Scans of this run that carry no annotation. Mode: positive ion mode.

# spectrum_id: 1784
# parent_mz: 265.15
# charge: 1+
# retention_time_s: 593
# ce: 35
264.77:100.0
END

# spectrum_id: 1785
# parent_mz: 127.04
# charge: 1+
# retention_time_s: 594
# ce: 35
126.76:100.0
END

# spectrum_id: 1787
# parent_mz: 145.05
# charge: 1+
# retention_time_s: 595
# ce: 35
118.89:100.0
END

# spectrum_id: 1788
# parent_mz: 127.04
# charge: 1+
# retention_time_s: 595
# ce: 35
104.01:0.1
126.64:100.0
END

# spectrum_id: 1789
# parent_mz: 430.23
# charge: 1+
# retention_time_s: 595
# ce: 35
144.72:3.3
162.60:7.5
250.49:100.0
323.93:1.5
324.57:19.3
384.68:1.8
411.17:2.9
411.86:12.5
412.57:32.5
END

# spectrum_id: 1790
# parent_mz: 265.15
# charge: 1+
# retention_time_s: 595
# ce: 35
264.72:100.0
END

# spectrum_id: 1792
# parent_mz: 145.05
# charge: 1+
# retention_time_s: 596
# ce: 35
128.96:100.0
END

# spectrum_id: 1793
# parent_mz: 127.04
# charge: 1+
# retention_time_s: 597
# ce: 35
108.87:0.1
125.08:0.1
126.71:100.0
END

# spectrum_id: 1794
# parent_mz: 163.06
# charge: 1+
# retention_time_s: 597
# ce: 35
118.86:0.3
144.67:15.9
163.40:100.0
END

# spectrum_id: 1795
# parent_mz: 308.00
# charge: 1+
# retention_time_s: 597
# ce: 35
169.97:0.1
218.06:0.1
247.86:0.1
248.81:0.1
254.77:0.1
262.15:0.1
262.79:0.1
265.73:0.3
266.88:0.2
277.81:0.1
284.81:0.1
289.71:0.6
290.56:1.1
291.22:0.1
307.62:100.0
END

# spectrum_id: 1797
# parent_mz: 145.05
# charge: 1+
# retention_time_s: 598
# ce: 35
144.75:100.0
END

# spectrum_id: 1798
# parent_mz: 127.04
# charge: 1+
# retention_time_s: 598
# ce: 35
126.59:100.0
END

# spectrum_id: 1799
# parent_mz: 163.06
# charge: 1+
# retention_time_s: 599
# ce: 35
154.82:100.0
END

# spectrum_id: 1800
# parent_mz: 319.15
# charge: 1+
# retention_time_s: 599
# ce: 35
318.81:100.0
END

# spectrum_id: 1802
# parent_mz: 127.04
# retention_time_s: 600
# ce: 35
119.84:0.1
126.75:100.0
END

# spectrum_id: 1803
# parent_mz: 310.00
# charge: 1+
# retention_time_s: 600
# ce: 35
144.97:0.1
147.98:0.1
160.82:0.1
174.82:0.1
205.88:0.1
228.83:0.1
241.97:0.1
249.93:0.1
250.92:0.1
252.01:0.1
263.81:0.1
264.74:0.1
265.85:0.1
267.71:0.3
273.90:0.1
274.89:0.1
281.91:0.1
289.77:0.1
291.79:0.2
292.70:0.2
301.00:0.1
301.74:0.1
303.86:0.1
309.62:100.0
END

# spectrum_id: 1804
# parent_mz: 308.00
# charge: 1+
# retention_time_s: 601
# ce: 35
124.98:0.1
145.89:0.1
168.88:0.1
170.83:0.1
185.96:0.1
204.85:0.1
210.10:0.1
226.99:0.1
248.95:0.1
261.00:0.1
278.01:0.1
278.79:0.1
279.79:0.2
280.70:0.1
307.62:100.0
END

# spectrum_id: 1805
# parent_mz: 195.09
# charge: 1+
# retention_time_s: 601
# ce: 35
160.02:100.0
END

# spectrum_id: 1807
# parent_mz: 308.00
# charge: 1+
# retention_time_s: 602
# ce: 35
145.96:0.1
200.94:0.1
234.00:0.1
235.01:0.1
244.31:0.1
244.92:0.1
247.75:0.1
248.74:0.1
262.24:0.1
262.95:0.1
272.71:0.2
277.84:0.1
279.99:0.1
280.86:0.1
284.76:0.1
289.86:0.7
290.71:0.8
291.85:0.1
304.85:0.1
307.64:100.0
END

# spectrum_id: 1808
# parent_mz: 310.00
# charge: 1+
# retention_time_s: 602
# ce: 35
138.03:0.1
138.82:0.1
163.81:0.1
169.88:0.1
174.85:0.1
181.91:0.1
186.18:0.1
188.85:0.1
208.98:0.1
242.96:0.1
246.88:0.1
248.85:0.1
249.77:0.1
250.97:0.1
251.81:0.1
262.06:0.1
263.76:0.2
264.82:0.1
267.07:0.1
267.72:0.1
273.77:0.1
281.74:0.1
289.80:0.1
291.82:0.3
292.83:0.2
295.76:0.1
309.62:100.0
END

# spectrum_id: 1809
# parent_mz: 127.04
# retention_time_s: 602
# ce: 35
126.68:100.0
END

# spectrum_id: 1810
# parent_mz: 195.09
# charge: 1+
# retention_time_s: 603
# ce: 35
194.70:100.0
END

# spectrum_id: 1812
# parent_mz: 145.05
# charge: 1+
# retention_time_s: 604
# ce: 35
140.92:100.0
END

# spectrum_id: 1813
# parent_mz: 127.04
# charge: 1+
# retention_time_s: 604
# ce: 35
126.73:100.0
END

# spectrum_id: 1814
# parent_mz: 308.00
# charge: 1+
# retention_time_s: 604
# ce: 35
121.90:0.1
163.87:0.1
187.93:0.1
235.86:0.1
242.08:0.1
244.72:0.1
247.96:0.1
261.74:0.1
262.97:0.1
264.85:0.1
266.72:0.1
273.85:0.1
274.79:0.1
276.00:0.1
277.96:0.1
278.81:0.1
279.93:0.1
287.79:0.1
298.71:0.1
302.85:0.1
307.64:100.0
END

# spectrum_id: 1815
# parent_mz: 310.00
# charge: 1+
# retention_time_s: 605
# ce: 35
111.87:0.1
188.80:0.1
193.88:0.1
197.81:0.1
203.85:0.1
220.78:0.1
223.00:0.1
233.85:0.1
238.77:0.1
248.94:0.1
250.20:0.1
250.90:0.1
256.09:0.1
263.73:0.1
267.07:0.1
267.76:0.2
289.00:0.1
289.78:0.1
291.72:0.4
292.85:0.3
294.78:0.1
300.92:0.1
309.61:100.0
END

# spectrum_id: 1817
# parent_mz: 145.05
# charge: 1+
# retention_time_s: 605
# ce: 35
144.71:100.0
END

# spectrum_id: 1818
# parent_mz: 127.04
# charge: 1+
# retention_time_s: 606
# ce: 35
98.86:0.1
126.72:100.0
END

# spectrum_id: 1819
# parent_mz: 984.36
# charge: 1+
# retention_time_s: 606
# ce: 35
284.87:1.5
285.88:4.4
302.93:2.9
303.84:16.1
320.69:13.1
321.90:95.5
338.01:8.3
338.68:59.0
356.72:1.4
439.86:1.6
447.88:2.0
464.22:2.8
464.90:3.5
465.93:3.8
479.98:1.1
482.92:3.2
483.89:5.0
497.76:4.1
498.78:1.6
499.92:8.5
500.55:28.2
641.93:3.0
659.80:3.7
662.39:1.7
786.13:3.0
803.81:6.8
805.29:1.5
821.96:44.4
864.31:2.6
929.96:1.2
947.84:9.1
965.85:100.0
966.99:13.3
984.26:1.9
END

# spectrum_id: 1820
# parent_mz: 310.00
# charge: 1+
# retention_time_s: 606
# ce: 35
309.66:100.0
END

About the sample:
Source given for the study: Solanum lycopersicum
Instrument: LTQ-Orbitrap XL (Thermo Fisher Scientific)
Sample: dev stage: stage 4 fruit; organism: Solanum lycopersicum; ecotype: Micro-Tom
Project: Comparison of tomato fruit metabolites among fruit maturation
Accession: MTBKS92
